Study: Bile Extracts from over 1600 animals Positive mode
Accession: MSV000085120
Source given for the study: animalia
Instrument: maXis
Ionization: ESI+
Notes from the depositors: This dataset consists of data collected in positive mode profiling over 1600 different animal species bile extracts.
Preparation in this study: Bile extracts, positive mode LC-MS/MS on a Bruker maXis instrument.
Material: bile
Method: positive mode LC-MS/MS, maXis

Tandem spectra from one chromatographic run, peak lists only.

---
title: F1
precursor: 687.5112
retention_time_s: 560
m_z: [135.1179, 341.2880, 347.2156, 349.2390, 351.2463, 355.1825, 375.2516, 376.2535, 377.2630, 403.2395, 431.2786, 432.2754, 433.2970, 667.4616, 684.5288, 685.4614, 685.5309, 687.5097]
ab: [1, 3, 3, 1, 5, 1, 16, 4, 2, 2, 4, 2, 1, 2, 7, 10, 12, 100]

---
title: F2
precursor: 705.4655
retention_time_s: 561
m_z: [184.0729, 185.0755, 637.4736, 638.4802, 639.4762, 702.5503, 703.5405]
ab: [100, 4, 39, 17, 3, 3, 8]

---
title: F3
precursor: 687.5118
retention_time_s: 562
m_z: [137.1291, 341.3105, 347.2212, 348.2180, 375.2066, 375.2525, 376.2541, 377.2698, 403.2409, 404.2495, 405.2554, 684.3996, 684.4734, 684.5231, 685.3723, 685.4861, 685.5322, 687.5129]
ab: [2, 3, 10, 4, 2, 6, 3, 4, 7, 2, 2, 2, 3, 12, 3, 10, 13, 100]

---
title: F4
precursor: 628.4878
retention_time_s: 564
m_z: [147.0847, 175.0701, 191.1386, 247.1346, 262.1761, 313.2720, 317.2046, 319.2245, 373.2384, 375.2478, 560.4995, 561.5024, 562.4490, 562.4891, 563.4999, 625.4814, 626.4100, 626.4882]
ab: [4, 3, 4, 3, 5, 3, 10, 14, 3, 4, 100, 60, 13, 10, 5, 10, 3, 7]

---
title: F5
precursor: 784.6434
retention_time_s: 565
m_z: [135.1194, 146.9819, 154.1229, 184.0732, 234.1490, 339.2952, 484.3984, 528.4183, 551.5112, 641.4932, 645.4711, 781.5257, 781.5962, 781.6576, 782.5258, 782.5975, 782.6403, 784.6434]
ab: [3, 4, 5, 46, 12, 3, 3, 3, 3, 3, 2, 3, 3, 3, 2, 6, 7, 100]

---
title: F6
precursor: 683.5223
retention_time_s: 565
m_z: [109.1046, 339.1976, 343.2104, 345.2405, 346.2443, 347.2184, 375.2571, 399.2379, 400.2573, 401.2723, 403.2342, 431.2776, 561.4582, 612.4584, 613.4520, 681.3912, 681.5150, 683.5261]
ab: [5, 9, 4, 10, 6, 8, 4, 5, 5, 9, 6, 5, 4, 5, 7, 6, 37, 100]

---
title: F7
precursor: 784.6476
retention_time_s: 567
m_z: [116.0652, 154.1199, 184.0728, 185.0712, 214.1239, 234.1514, 239.1628, 265.1759, 288.1904, 529.3780, 544.4407, 641.5198, 781.6294, 782.4683, 782.5594, 782.5988, 782.6635, 784.6428]
ab: [2, 3, 40, 3, 2, 8, 2, 2, 2, 3, 2, 4, 2, 2, 2, 3, 6, 100]

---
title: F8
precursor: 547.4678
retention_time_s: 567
m_z: [95.0669, 95.0859, 97.0681, 109.1004, 149.1324, 161.1335, 163.1180, 163.1584, 192.1365, 202.1199, 211.1722, 236.2370, 252.2732, 263.2216, 264.2675, 265.2679, 282.2672, 547.4747]
ab: [7, 10, 6, 19, 10, 7, 5, 6, 5, 6, 6, 6, 16, 7, 100, 18, 31, 24]

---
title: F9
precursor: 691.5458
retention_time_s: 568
m_z: [184.0787, 323.1958, 348.2269, 349.2357, 350.2447, 351.2210, 377.2690, 379.2784, 380.2810, 381.2872, 435.3068, 436.3122, 507.3663, 560.4954, 687.5104, 688.5317, 689.5242, 691.5434]
ab: [1, 1, 2, 2, 1, 1, 2, 6, 4, 1, 2, 2, 1, 1, 1, 7, 30, 100]

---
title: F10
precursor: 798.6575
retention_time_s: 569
m_z: [95.1154, 184.0710, 233.1693, 248.1564, 542.4121, 575.4978, 794.5828, 794.6328, 795.4963, 795.5667, 795.6029, 795.6617, 796.1820, 796.4952, 796.5529, 796.6199, 796.6421, 798.6581]
ab: [2, 11, 2, 11, 2, 2, 2, 3, 2, 2, 2, 2, 2, 2, 3, 6, 6, 100]

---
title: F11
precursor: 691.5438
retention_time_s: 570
m_z: [125.1324, 179.1476, 184.0678, 307.1852, 313.2263, 317.2497, 341.3089, 349.2384, 351.2379, 379.2733, 380.2789, 381.2892, 407.2618, 435.3018, 688.5215, 689.3503, 689.5283, 691.5461]
ab: [1, 1, 1, 1, 1, 1, 1, 2, 2, 11, 2, 1, 1, 9, 5, 1, 21, 100]

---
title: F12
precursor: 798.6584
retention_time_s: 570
m_z: [184.0522, 184.0757, 248.1626, 249.1651, 264.2735, 315.1973, 542.3701, 542.4316, 663.5074, 738.4688, 794.5228, 795.5502, 795.6154, 795.6509, 796.5167, 796.6355, 796.7159, 798.6592]
ab: [2, 4, 7, 2, 2, 1, 1, 1, 1, 1, 2, 2, 3, 3, 2, 5, 1, 100]

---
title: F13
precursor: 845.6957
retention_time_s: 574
m_z: [148.1074, 248.0650, 295.1997, 318.1660, 530.3739, 589.4004, 589.4614, 590.4482, 842.6008, 842.6841, 843.5289, 843.6404, 843.7226, 845.6974]
ab: [4, 4, 4, 4, 5, 4, 5, 4, 6, 9, 4, 8, 6, 100]

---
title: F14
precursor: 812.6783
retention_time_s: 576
m_z: [184.0728, 234.1464, 262.1759, 263.1893, 556.4484, 558.4219, 574.4208, 575.5167, 777.6622, 808.6827, 809.4847, 809.5157, 809.6868, 809.7593, 810.5405, 810.6099, 810.6646, 812.6739]
ab: [7, 2, 8, 2, 2, 2, 2, 2, 1, 4, 2, 2, 6, 2, 2, 6, 8, 100]

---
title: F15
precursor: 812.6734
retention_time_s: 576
m_z: [121.1065, 152.1065, 184.0727, 208.1254, 262.1772, 556.4309, 559.4268, 575.5020, 601.5111, 777.6337, 778.6657, 808.6694, 809.5393, 809.5977, 809.6650, 810.6145, 810.6675, 812.6742]
ab: [1, 1, 5, 1, 5, 2, 1, 1, 1, 1, 2, 4, 1, 2, 4, 5, 6, 100]

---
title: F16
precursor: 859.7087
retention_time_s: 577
m_z: [108.0907, 153.0985, 155.1616, 234.1376, 248.1417, 252.1224, 310.2194, 551.4890, 602.3869, 603.4504, 639.4819, 748.6453, 844.6980, 855.7180, 856.6442, 857.6342, 857.7117, 859.7131]
ab: [3, 3, 3, 3, 3, 3, 3, 4, 3, 4, 5, 3, 3, 3, 10, 8, 7, 100]

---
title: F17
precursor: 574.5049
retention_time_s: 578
m_z: [95.0678, 99.0825, 105.0624, 109.1085, 121.0911, 135.1113, 149.1218, 177.0810, 187.1488, 210.1319, 240.2339]
ab: [68, 89, 75, 70, 68, 89, 84, 73, 100, 74, 77]

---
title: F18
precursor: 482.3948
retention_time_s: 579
m_z: [125.1016, 172.1153, 174.0934, 175.0994, 176.1025, 188.1056, 189.1114, 200.1830, 203.0936, 204.1032, 216.1067, 454.2977, 454.3974, 455.3989, 456.3848, 480.3727, 480.4324, 482.3944]
ab: [2, 5, 5, 20, 8, 11, 6, 2, 6, 7, 4, 3, 30, 14, 2, 3, 12, 100]

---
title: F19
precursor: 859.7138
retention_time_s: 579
m_z: [107.0895, 125.1423, 137.1203, 147.1163, 179.1544, 309.2035, 350.0851, 603.5059, 605.3876, 681.3169, 746.6425, 748.6405, 789.6642, 828.6855, 855.6930, 856.6977, 857.7017, 859.7134]
ab: [2, 3, 2, 2, 2, 4, 2, 2, 2, 2, 2, 3, 3, 3, 4, 8, 13, 100]

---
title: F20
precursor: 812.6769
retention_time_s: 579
m_z: [172.1384, 184.0762, 206.1183, 262.1812, 263.1835, 556.4150, 557.4352, 808.6617, 809.5748, 809.6871, 810.5634, 810.6555, 812.6735]
ab: [1, 2, 1, 5, 1, 1, 1, 1, 1, 1, 1, 3, 100]

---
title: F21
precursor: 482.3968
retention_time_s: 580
m_z: [172.1152, 174.0894, 175.0937, 176.1093, 188.1078, 189.1147, 203.0874, 204.1038, 205.0985, 216.1013, 274.1645, 454.4047, 455.3999, 480.3757, 480.4366, 482.3949]
ab: [7, 7, 21, 6, 10, 9, 10, 8, 5, 14, 5, 36, 13, 10, 27, 100]

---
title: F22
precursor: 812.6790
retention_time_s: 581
m_z: [184.0711, 262.1388, 262.1796, 556.4390, 557.4387, 808.6907, 809.6207, 809.6880, 810.6543, 812.6761]
ab: [1, 1, 3, 1, 1, 1, 1, 1, 2, 100]

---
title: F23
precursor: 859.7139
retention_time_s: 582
m_z: [135.1226, 234.1657, 275.2117, 290.2125, 293.2306, 551.4933, 746.6087, 748.6472, 749.6248, 789.4472, 829.7377, 855.6409, 856.6010, 856.7043, 857.5538, 857.6603, 857.7023, 859.7171]
ab: [2, 2, 3, 2, 2, 2, 2, 3, 2, 2, 2, 2, 3, 7, 2, 10, 11, 100]

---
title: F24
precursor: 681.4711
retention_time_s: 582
m_z: [159.1054, 266.1476, 313.2615, 320.2622, 324.1710, 343.2226, 359.2286, 401.2796, 424.2983, 613.3423, 613.4797, 614.4820, 615.4283, 615.4866, 678.5343, 679.4642, 679.5206, 679.5717]
ab: [4, 3, 5, 3, 4, 8, 4, 4, 4, 4, 100, 47, 9, 18, 7, 4, 8, 5]

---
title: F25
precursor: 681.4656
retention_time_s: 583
m_z: [301.2088, 313.2268, 313.2718, 343.2378, 369.3533, 399.2501, 591.3231, 613.3937, 613.4797, 614.4833, 615.4990, 616.4568, 616.5079, 651.5231, 678.5254, 679.5060, 681.4674]
ab: [5, 5, 6, 8, 11, 13, 5, 20, 100, 46, 14, 5, 6, 7, 9, 9, 11]

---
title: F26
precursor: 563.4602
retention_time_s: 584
m_z: [135.1076, 212.1156, 250.2500, 264.2721, 280.2498, 282.2875, 284.2953, 285.2439, 308.2400, 308.2949, 311.2378, 544.4757, 548.5245, 560.4337, 560.5004, 561.3353, 561.4945, 563.4648]
ab: [3, 3, 4, 14, 4, 4, 4, 3, 5, 6, 3, 7, 4, 7, 9, 3, 6, 100]

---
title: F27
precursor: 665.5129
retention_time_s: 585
m_z: [105.0718, 135.1152, 165.1287, 230.1002, 264.2397, 264.2724, 270.1399, 282.2864, 311.2900, 369.3643, 456.1657, 470.3569, 662.4406, 662.5403, 663.4284, 663.5071, 663.5678, 665.5070]
ab: [7, 10, 9, 9, 6, 6, 6, 9, 7, 6, 5, 8, 6, 12, 6, 14, 6, 100]

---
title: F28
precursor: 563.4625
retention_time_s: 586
m_z: [109.1028, 252.2744, 264.2666, 280.2253, 280.2586, 281.2660, 282.2775, 283.2760, 284.2551, 300.2803, 306.2348, 308.2884, 309.2955, 311.2350, 560.4965, 561.4147, 561.5295, 563.4595]
ab: [7, 8, 16, 8, 14, 7, 56, 22, 9, 17, 9, 16, 8, 9, 9, 6, 6, 100]

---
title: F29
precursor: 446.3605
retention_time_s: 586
m_z: [180.0045, 180.0632, 181.0639, 182.0802, 198.0737, 208.0735, 222.1146, 236.1232, 250.1412, 306.2054, 334.2340, 444.3713, 446.3582]
ab: [2, 64, 6, 4, 4, 2, 4, 3, 4, 3, 3, 6, 100]

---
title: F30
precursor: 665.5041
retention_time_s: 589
m_z: [383.1309, 439.2046, 440.2102, 495.1105, 495.2643, 496.2129, 496.2671, 497.2689, 551.3297, 552.3354, 553.3267, 607.3900, 608.3116, 608.3982, 609.3938, 663.4110, 663.4559, 665.5085]
ab: [6, 47, 9, 3, 100, 6, 45, 5, 47, 18, 6, 25, 3, 9, 3, 4, 6, 20]

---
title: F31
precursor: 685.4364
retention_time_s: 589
m_z: [615.4510, 615.4919, 616.5068, 685.4351]
ab: [1, 1, 1, 100]

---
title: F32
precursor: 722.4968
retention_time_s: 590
m_z: [102.0591, 184.0692, 224.1230, 383.1411, 439.1936, 440.1950, 495.2656, 496.2769, 551.1987, 551.3253, 552.3220, 607.3851, 608.3748, 663.4465, 685.3162, 685.4365, 702.5759, 703.5745]
ab: [16, 9, 9, 10, 20, 9, 70, 22, 12, 86, 21, 56, 15, 23, 14, 100, 28, 30]

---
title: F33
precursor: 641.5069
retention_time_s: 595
m_z: [337.3033, 607.4705, 639.4373, 639.5065, 641.5153]
ab: [6, 6, 6, 6, 100]

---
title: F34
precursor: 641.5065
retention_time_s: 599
m_z: [175.1439, 297.3389, 303.2189, 309.2880, 337.2842, 339.2920, 359.2567, 360.2662, 361.1460, 361.2669, 363.1771, 639.5430, 641.5105]
ab: [4, 4, 5, 4, 9, 16, 5, 5, 4, 4, 4, 5, 100]

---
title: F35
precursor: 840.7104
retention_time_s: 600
m_z: [144.1134, 288.1557, 295.2148, 836.6386, 836.6872, 837.6201, 838.6752, 838.7141, 840.7092]
ab: [5, 6, 5, 7, 5, 7, 26, 18, 100]

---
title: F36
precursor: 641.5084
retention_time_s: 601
m_z: [228.0931, 243.1450, 264.2710, 303.2321, 337.2479, 339.2899, 340.2845, 359.2479, 361.2161, 361.2556, 383.2643, 385.2666, 639.5123, 641.5066]
ab: [3, 3, 3, 3, 4, 6, 3, 5, 4, 3, 3, 4, 5, 100]

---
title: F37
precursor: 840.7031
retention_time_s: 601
m_z: [135.1184, 146.0708, 184.0443, 205.1240, 294.2055, 351.2370, 524.4450, 552.5282, 836.6547, 836.7343, 837.6798, 838.5889, 838.6918, 840.7024]
ab: [3, 4, 3, 4, 5, 3, 3, 3, 7, 5, 6, 5, 13, 100]

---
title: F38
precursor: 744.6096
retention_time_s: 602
m_z: [123.1121, 204.1393, 205.1461, 222.1553, 278.1765, 463.3546, 464.3258, 488.3679, 489.3651, 506.3860, 507.3608, 507.3950, 516.3975, 517.4097, 534.4061, 535.4093, 600.5120, 744.6039]
ab: [7, 51, 7, 10, 8, 10, 8, 23, 23, 18, 13, 13, 23, 9, 12, 10, 10, 100]

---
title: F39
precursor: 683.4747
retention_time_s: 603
m_z: [133.0947, 149.1062, 227.1313, 261.2621, 349.2672, 615.4913, 616.4969, 617.5091, 681.5575]
ab: [6, 5, 5, 5, 5, 100, 38, 10, 6]

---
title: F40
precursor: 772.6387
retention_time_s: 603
m_z: [147.1161, 148.1279, 184.0550, 184.0757, 204.1386, 206.1127, 222.1515, 264.2449, 278.1583, 516.4089, 517.4067, 534.4161, 551.4747, 769.6060, 770.4954, 770.5541, 770.6283, 772.6445]
ab: [5, 5, 6, 14, 24, 6, 6, 5, 7, 26, 8, 16, 7, 6, 5, 9, 24, 100]

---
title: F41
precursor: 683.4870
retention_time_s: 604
m_z: [109.0505, 280.2582, 337.2683, 533.2988, 615.4954, 616.3163, 616.4800, 617.4987, 625.4199, 648.5049, 664.5259, 681.4556, 681.5242, 681.5649, 683.4880]
ab: [4, 4, 7, 4, 100, 4, 27, 11, 5, 4, 4, 5, 5, 6, 4]

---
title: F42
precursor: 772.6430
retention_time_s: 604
m_z: [123.1108, 184.0780, 204.1357, 222.1375, 225.0729, 278.1582, 514.3885, 516.4072, 517.3728, 517.4110, 532.3900, 534.4150, 535.3779, 535.4185, 551.5004, 770.5889, 770.6309, 772.6430]
ab: [5, 11, 35, 12, 11, 5, 7, 43, 7, 11, 9, 16, 9, 8, 6, 23, 22, 100]

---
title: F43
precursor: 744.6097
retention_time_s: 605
m_z: [184.0768, 203.1787, 204.1383, 296.1859, 313.2662, 463.3521, 464.3568, 488.3737, 489.3693, 506.3799, 507.3837, 516.3955, 534.4137, 535.4175, 599.4625, 600.5013, 742.5612, 744.6064]
ab: [15, 10, 33, 7, 10, 13, 9, 23, 19, 23, 8, 12, 18, 10, 8, 10, 8, 100]

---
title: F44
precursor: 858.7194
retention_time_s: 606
m_z: [95.0914, 290.2116, 291.1996, 309.2196, 551.4996, 602.4785, 603.4233, 603.4764, 620.4168, 620.4505, 620.4886, 854.6252, 854.7110, 855.7256, 856.5667, 856.6638, 856.7108, 858.7217]
ab: [4, 17, 4, 5, 9, 12, 5, 6, 4, 3, 4, 4, 8, 19, 3, 11, 19, 100]

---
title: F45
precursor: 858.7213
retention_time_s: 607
m_z: [290.2140, 291.2030, 308.2195, 364.2521, 551.5001, 552.5112, 602.4788, 603.4772, 604.4796, 620.4883, 621.4632, 854.7059, 855.6916, 855.7344, 856.5586, 856.6820, 856.7222, 858.7189]
ab: [11, 3, 6, 2, 9, 3, 11, 8, 2, 6, 3, 3, 9, 11, 2, 8, 11, 100]

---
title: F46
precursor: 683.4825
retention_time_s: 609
m_z: [165.1486, 177.1001, 313.1198, 341.2928, 405.2601, 495.2814, 615.3325, 615.3941, 615.4976, 616.2924, 616.4948, 617.5037, 681.4415, 681.4829, 681.5334]
ab: [4, 4, 7, 4, 5, 5, 7, 7, 100, 4, 46, 12, 4, 6, 11]

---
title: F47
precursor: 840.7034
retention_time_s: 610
m_z: [226.1330, 228.1575, 239.2369, 290.2085, 313.2784, 333.2088, 372.2031, 552.5021, 581.3890, 600.4680, 601.5210, 836.7110, 837.4761, 837.6722, 837.7264, 838.5154, 838.6906, 840.7050]
ab: [4, 6, 6, 6, 5, 4, 4, 7, 5, 4, 4, 10, 6, 18, 23, 6, 23, 100]

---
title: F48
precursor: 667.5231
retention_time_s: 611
m_z: [264.2455, 264.2715, 265.2628, 282.2812, 300.2899, 301.2822, 318.2702, 318.3002, 341.3006, 383.2509, 603.4898, 628.6282, 646.6259, 647.6113, 664.5438, 664.5926, 665.5004, 667.5259]
ab: [4, 10, 4, 10, 12, 5, 3, 4, 4, 8, 6, 3, 10, 6, 3, 4, 7, 100]

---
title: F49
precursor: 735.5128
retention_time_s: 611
m_z: [210.1093, 349.2111, 667.3459, 667.3994, 667.5237, 668.4464, 668.5292, 669.4609, 669.5255, 670.4952, 731.6251, 732.5706, 733.5717]
ab: [4, 3, 4, 4, 100, 5, 41, 4, 13, 3, 6, 6, 17]

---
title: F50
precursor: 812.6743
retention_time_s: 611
m_z: [184.0723, 252.2607, 262.1680, 264.1455, 264.2674, 265.2700, 282.2806, 556.4466, 630.6041, 794.6530, 808.6464, 808.6977, 809.5586, 809.6426, 809.6967, 810.6053, 810.6715, 812.6727]
ab: [9, 3, 7, 3, 28, 7, 7, 3, 5, 3, 5, 4, 3, 7, 6, 4, 7, 100]

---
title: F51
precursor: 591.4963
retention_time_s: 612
m_z: [147.1120, 161.1319, 163.1434, 222.1465, 223.1516, 250.2421, 263.2310, 264.2718, 282.2746, 284.2982, 369.3451, 572.5023, 576.5770, 588.5158, 589.3800, 589.4584, 589.5400, 591.4937]
ab: [3, 7, 3, 11, 4, 4, 3, 9, 3, 5, 4, 4, 4, 7, 4, 3, 8, 100]

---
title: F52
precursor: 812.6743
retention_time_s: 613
m_z: [184.0728, 201.1667, 218.1510, 252.2735, 262.1664, 264.2692, 265.2552, 265.2793, 282.2830, 283.1296, 283.2784, 556.4252, 630.6212, 792.6108, 809.6675, 810.5987, 810.6615, 812.6748]
ab: [17, 4, 4, 5, 4, 40, 8, 4, 8, 4, 5, 5, 4, 4, 5, 5, 8, 100]

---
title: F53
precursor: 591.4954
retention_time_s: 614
m_z: [95.0860, 111.0936, 160.1246, 236.2376, 237.2350, 250.2656, 264.2216, 264.2575, 265.2709, 282.2821, 284.2996, 308.2939, 309.2675, 310.3126, 369.3442, 588.5604, 589.5011, 591.4946]
ab: [10, 5, 4, 4, 4, 7, 4, 11, 4, 7, 11, 6, 4, 5, 11, 4, 4, 100]

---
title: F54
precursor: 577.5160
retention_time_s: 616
m_z: [95.0836, 111.1112, 135.1150, 137.1232, 138.1369, 236.2357, 238.2518, 239.2400, 250.2505, 251.2534, 264.2670, 265.2594, 268.2616, 278.2875, 282.2751, 312.3200, 337.2764, 577.5159]
ab: [7, 4, 8, 4, 4, 20, 11, 5, 100, 12, 28, 10, 16, 8, 6, 5, 4, 16]

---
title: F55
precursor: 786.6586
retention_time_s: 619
m_z: [184.0726, 218.1510, 219.1529, 236.1538, 264.2653, 292.1881, 310.1926, 530.2576, 530.4241, 531.4244, 532.4206, 548.4325, 549.3851, 551.4944, 784.5396, 784.6093, 784.6389, 786.6605]
ab: [12, 18, 9, 8, 7, 4, 5, 4, 31, 15, 6, 21, 5, 14, 5, 11, 14, 100]

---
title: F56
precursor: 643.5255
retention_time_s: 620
m_z: [262.2494, 264.2639, 265.2704, 282.2810, 310.3042, 361.1945, 643.5289]
ab: [4, 12, 5, 3, 3, 3, 100]

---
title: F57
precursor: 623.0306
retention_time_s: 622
m_z: [207.9372, 208.9607, 331.9459, 393.9348, 393.9669, 395.9595, 395.9906, 413.9821, 455.9854, 475.9941, 476.9832, 477.9626, 477.9904, 540.0120, 557.9988, 558.9896, 603.5219, 623.0350]
ab: [15, 16, 23, 18, 20, 17, 18, 18, 24, 59, 15, 22, 43, 100, 33, 15, 16, 57]

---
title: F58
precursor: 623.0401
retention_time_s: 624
m_z: [289.9435, 291.9359, 309.9487, 393.9453, 413.9754, 414.9554, 415.9748, 455.9937, 476.0007, 477.9855, 540.0012, 541.0128, 558.0206, 619.5156, 619.5616]
ab: [32, 23, 24, 30, 27, 26, 26, 35, 32, 51, 100, 22, 41, 21, 18]

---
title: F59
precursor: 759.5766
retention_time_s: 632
m_z: [184.0721, 190.0931, 190.1262, 209.0780, 210.0805, 211.0863, 392.2458, 502.3304, 502.3868, 503.3372, 504.3372, 505.3497, 520.3939, 521.4034, 621.4798, 757.5804, 757.6097, 759.5719]
ab: [24, 4, 12, 60, 7, 5, 4, 6, 20, 36, 12, 5, 11, 10, 5, 6, 6, 100]

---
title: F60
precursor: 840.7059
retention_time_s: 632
m_z: [95.0737, 123.1155, 218.1604, 239.0997, 262.1757, 263.1862, 264.2749, 292.1237, 551.4987, 565.5536, 580.5287, 603.5253, 836.6267, 836.6899, 837.5854, 837.6674, 838.6681, 840.7093]
ab: [6, 6, 6, 6, 13, 8, 6, 7, 6, 6, 6, 15, 6, 7, 8, 26, 18, 100]

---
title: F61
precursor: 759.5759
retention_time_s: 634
m_z: [95.0869, 184.0759, 190.1183, 208.1305, 209.0797, 210.0730, 264.1599, 502.3201, 502.3832, 503.3263, 503.3813, 504.3444, 520.4016, 521.4035, 551.4985, 552.5009, 757.5914, 759.5733]
ab: [9, 36, 17, 7, 49, 6, 5, 8, 39, 31, 10, 9, 34, 13, 9, 6, 5, 100]

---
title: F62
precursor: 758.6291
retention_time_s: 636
m_z: [95.0885, 184.0724, 190.1245, 208.1309, 209.0718, 282.1656, 313.2720, 502.2565, 502.3907, 503.3507, 503.3847, 504.3540, 505.3210, 520.3958, 521.3994, 755.5598, 756.5687, 758.6269]
ab: [5, 19, 20, 11, 17, 4, 4, 4, 50, 15, 17, 4, 4, 36, 10, 7, 5, 100]

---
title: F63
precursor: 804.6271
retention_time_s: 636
m_z: [175.1557, 184.0729, 224.1295, 254.0901, 254.1353, 255.1396, 545.4560, 548.3837, 549.3313, 549.3891, 759.6202, 800.6716, 801.5889, 801.6788, 802.5882, 802.6385, 802.6824, 804.6333]
ab: [5, 32, 5, 9, 41, 11, 5, 24, 4, 8, 4, 6, 5, 13, 11, 12, 16, 100]

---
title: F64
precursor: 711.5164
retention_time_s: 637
m_z: [161.1380, 230.1265, 265.2554, 339.2822, 359.2586, 361.2671, 427.2870, 642.5711, 643.4030, 643.5207, 644.3524, 644.4373, 644.5283, 645.4939, 645.5336, 708.5520, 709.5334, 709.5720]
ab: [4, 4, 4, 5, 5, 5, 4, 8, 11, 100, 5, 6, 42, 6, 8, 4, 7, 16]

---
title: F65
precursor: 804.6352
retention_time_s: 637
m_z: [184.0742, 235.0916, 253.1040, 254.1328, 255.1354, 544.4348, 548.3281, 548.3598, 548.4054, 549.3926, 668.5950, 669.5930, 800.6269, 800.6893, 801.5615, 801.6644, 802.6489, 804.6319]
ab: [43, 11, 9, 47, 14, 6, 14, 17, 29, 15, 8, 8, 7, 17, 8, 13, 24, 100]

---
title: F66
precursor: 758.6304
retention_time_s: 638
m_z: [135.0042, 184.0725, 190.1201, 208.1355, 209.0802, 264.1596, 282.1689, 502.3866, 503.3409, 503.3911, 504.3853, 520.3984, 521.3988, 522.3890, 551.5073, 755.6005, 756.5671, 758.6284]
ab: [4, 23, 17, 4, 8, 7, 11, 46, 7, 19, 4, 60, 21, 4, 5, 5, 4, 100]

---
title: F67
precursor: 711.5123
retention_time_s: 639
m_z: [97.1084, 337.2711, 642.5837, 643.5277, 644.5288, 644.6000, 645.5283, 709.5694]
ab: [3, 4, 10, 100, 44, 3, 15, 11]

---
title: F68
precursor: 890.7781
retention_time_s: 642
m_z: [154.1606, 158.9643, 226.9502, 479.3675, 551.4727, 552.5046, 634.5406, 735.6645, 820.6649, 874.6573, 887.5689, 887.6120, 887.6920, 888.5816, 888.6360, 888.7015, 888.7428, 890.7816]
ab: [14, 10, 19, 8, 14, 9, 10, 8, 12, 8, 10, 15, 15, 9, 11, 28, 39, 100]

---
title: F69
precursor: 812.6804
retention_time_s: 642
m_z: [148.9745, 226.1392, 246.1098, 262.1670, 265.0732, 528.3817, 556.3665, 643.5231, 644.5075, 793.6700, 808.5927, 808.6533, 809.6059, 809.6506, 809.6860, 810.5261, 810.6436, 812.6775]
ab: [5, 5, 5, 8, 6, 7, 5, 8, 5, 6, 4, 5, 9, 6, 7, 4, 14, 100]

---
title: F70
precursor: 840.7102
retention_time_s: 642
m_z: [177.0816, 216.9331, 235.9688, 283.1513, 290.0775, 331.1358, 348.2182, 551.4957, 584.4812, 586.4148, 603.5173, 836.6649, 837.5322, 837.5800, 837.6323, 837.6876, 838.6763, 840.7173]
ab: [6, 7, 8, 6, 7, 7, 6, 8, 6, 7, 12, 23, 6, 9, 9, 29, 29, 100]

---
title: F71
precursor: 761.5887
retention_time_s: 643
m_z: [164.0068, 189.1143, 208.1333, 209.0803, 211.0965, 483.3617, 502.3886, 505.3536, 506.3547, 520.3967, 521.4081, 551.5005, 573.4871, 621.4917, 758.6387, 759.5891, 759.6395, 761.5936]
ab: [6, 7, 6, 6, 25, 6, 11, 30, 9, 13, 6, 6, 6, 5, 24, 19, 18, 100]

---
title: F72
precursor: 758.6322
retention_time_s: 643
m_z: [184.0737, 190.1151, 209.0823, 211.0938, 249.1134, 483.3743, 502.3909, 503.3306, 503.3890, 505.3494, 506.3483, 520.4020, 521.4003, 551.5132, 573.4805, 621.4905, 756.5970, 758.6325]
ab: [24, 14, 10, 60, 11, 15, 43, 17, 20, 71, 21, 34, 16, 15, 15, 12, 12, 100]

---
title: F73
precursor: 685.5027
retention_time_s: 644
m_z: [173.1436, 225.0356, 317.2102, 413.2835, 488.0366, 609.3924, 615.4595, 615.5139, 616.4985, 616.5677, 617.5142, 617.5707, 618.5094, 619.5197, 682.5620, 683.4365, 683.5576]
ab: [5, 4, 7, 4, 5, 4, 5, 4, 24, 100, 82, 39, 22, 18, 7, 8, 46]

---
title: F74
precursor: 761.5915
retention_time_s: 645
m_z: [164.0050, 184.0744, 190.1162, 211.0932, 212.0975, 483.3658, 502.3862, 503.3894, 505.3486, 506.3548, 520.3905, 551.5020, 621.4710, 758.5611, 758.6327, 759.5692, 759.6235, 761.5907]
ab: [3, 3, 3, 18, 4, 3, 5, 3, 26, 5, 3, 7, 3, 4, 10, 7, 9, 100]
